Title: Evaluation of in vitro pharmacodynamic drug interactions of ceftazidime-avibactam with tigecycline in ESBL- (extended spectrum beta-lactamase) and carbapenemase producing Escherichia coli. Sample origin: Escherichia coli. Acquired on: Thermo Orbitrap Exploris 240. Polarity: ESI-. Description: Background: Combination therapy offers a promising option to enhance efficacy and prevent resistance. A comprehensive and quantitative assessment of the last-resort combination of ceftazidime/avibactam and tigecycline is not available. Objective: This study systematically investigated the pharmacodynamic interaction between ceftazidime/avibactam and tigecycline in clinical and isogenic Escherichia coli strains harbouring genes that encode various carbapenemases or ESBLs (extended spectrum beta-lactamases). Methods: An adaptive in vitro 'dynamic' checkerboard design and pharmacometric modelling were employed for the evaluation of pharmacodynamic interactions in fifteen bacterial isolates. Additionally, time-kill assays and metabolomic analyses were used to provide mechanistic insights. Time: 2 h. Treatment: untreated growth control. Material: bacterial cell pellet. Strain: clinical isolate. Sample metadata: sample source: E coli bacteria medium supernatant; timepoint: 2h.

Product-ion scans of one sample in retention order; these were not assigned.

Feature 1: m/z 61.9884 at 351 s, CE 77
45.9935=7
61.9885=100

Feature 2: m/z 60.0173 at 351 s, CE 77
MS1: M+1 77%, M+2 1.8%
60.0173=100

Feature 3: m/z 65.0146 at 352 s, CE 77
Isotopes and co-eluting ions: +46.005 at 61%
45.6884=6
65.0147=100

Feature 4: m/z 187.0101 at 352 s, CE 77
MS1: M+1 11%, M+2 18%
44.0249=37
44.9982=40
59.0140=100
63.0394=35
119.8769=29
159.0154=91

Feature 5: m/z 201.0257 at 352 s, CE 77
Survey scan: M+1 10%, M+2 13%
59.0139=100
157.0358=8
201.0253=8

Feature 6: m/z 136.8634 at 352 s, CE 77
77.8710=3
136.8629=100

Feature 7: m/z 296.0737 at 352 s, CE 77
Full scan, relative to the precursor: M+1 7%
50.3401=18
54.8016=17
61.9885=100
83.5891=15
94.6161=20
130.7962=15
286.8593=15

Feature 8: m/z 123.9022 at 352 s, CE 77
41.7599=4
64.5885=4
101.2061=4
123.9023=100

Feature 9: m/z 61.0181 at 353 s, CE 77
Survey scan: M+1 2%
61.0181=100

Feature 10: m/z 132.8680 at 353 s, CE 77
92.9039=1
132.8681=100

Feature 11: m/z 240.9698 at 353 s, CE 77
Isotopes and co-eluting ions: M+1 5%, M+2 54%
59.0139=100

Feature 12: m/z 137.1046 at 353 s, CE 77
90.0958=1
137.1047=100

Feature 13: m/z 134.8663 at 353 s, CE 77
49.9532=1
100.0151=1
134.8655=100

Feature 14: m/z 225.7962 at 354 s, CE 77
66.9927=6
103.0855=6
123.9026=22
123.9619=6
125.8999=100
127.8979=29
146.1254=6
225.7964=21

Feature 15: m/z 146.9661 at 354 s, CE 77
48.2781=7
61.9848=15
61.9884=100
71.0504=13
76.6328=7

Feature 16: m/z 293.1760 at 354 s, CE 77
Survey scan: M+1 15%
71.0140=6
192.1162=11
193.1613=7
220.1471=54
221.1547=100
236.1056=61
249.1868=5

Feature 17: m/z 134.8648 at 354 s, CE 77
134.8656=100

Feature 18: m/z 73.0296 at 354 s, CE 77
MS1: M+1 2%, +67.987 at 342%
72.9931=6
73.0296=100

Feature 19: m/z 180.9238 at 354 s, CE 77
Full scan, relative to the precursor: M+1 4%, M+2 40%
41.0146=10
83.0252=100
112.9231=9
137.0363=6
180.9243=22

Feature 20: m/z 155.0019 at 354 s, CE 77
45.9283=83
51.0537=80
59.8509=80
66.2307=75
76.2684=76
83.1257=85
86.2200=100
88.4284=72
92.2890=82

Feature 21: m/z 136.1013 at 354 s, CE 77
118.1840=13
136.1007=100

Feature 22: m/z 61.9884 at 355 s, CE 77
45.9935=7
61.9884=100

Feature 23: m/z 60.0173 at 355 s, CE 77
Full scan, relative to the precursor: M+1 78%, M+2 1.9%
60.0173=100

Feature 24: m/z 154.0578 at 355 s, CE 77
47.9995=100

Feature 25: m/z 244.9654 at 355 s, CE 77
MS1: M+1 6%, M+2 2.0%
51.5331=8
51.6571=7
59.0139=100
61.2511=8
89.3473=9
158.8001=8

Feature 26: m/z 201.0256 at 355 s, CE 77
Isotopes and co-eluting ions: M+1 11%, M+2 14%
59.0139=100
157.0359=7
201.0254=8

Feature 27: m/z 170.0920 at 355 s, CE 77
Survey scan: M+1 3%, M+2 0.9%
68.8330=11
72.0092=63
72.2579=11
153.0655=100
170.0916=64

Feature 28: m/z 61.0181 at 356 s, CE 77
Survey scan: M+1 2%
61.0181=100

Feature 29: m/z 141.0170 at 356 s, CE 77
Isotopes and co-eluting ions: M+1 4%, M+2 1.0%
59.0139=100

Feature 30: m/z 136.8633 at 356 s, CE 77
88.0799=3
94.9804=2
136.8630=100

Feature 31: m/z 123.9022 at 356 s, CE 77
42.8974=5
42.9716=4
51.4971=4
54.7689=4
57.8864=4
123.9022=100

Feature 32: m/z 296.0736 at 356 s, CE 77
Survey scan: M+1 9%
54.7006=48
61.9885=100
114.5697=38
141.4901=38
141.6294=39
146.5662=37
167.7863=41
170.5152=37

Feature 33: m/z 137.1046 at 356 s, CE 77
46.0015=1
137.1047=100

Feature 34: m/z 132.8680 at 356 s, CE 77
103.1133=1
132.8680=100

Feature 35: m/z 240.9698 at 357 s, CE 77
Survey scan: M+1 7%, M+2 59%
59.0139=100

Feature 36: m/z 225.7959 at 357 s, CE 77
123.9024=18
125.1119=5
125.9000=100
127.8975=22
197.9177=6
225.7970=10

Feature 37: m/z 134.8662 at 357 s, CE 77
134.8655=100

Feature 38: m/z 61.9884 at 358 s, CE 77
45.9935=8
61.9885=100

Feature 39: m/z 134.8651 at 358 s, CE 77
112.8697=1
134.8655=100

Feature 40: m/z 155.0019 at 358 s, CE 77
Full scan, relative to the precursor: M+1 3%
40.5502=64
44.2629=66
46.9713=100
55.4887=76
102.9190=75
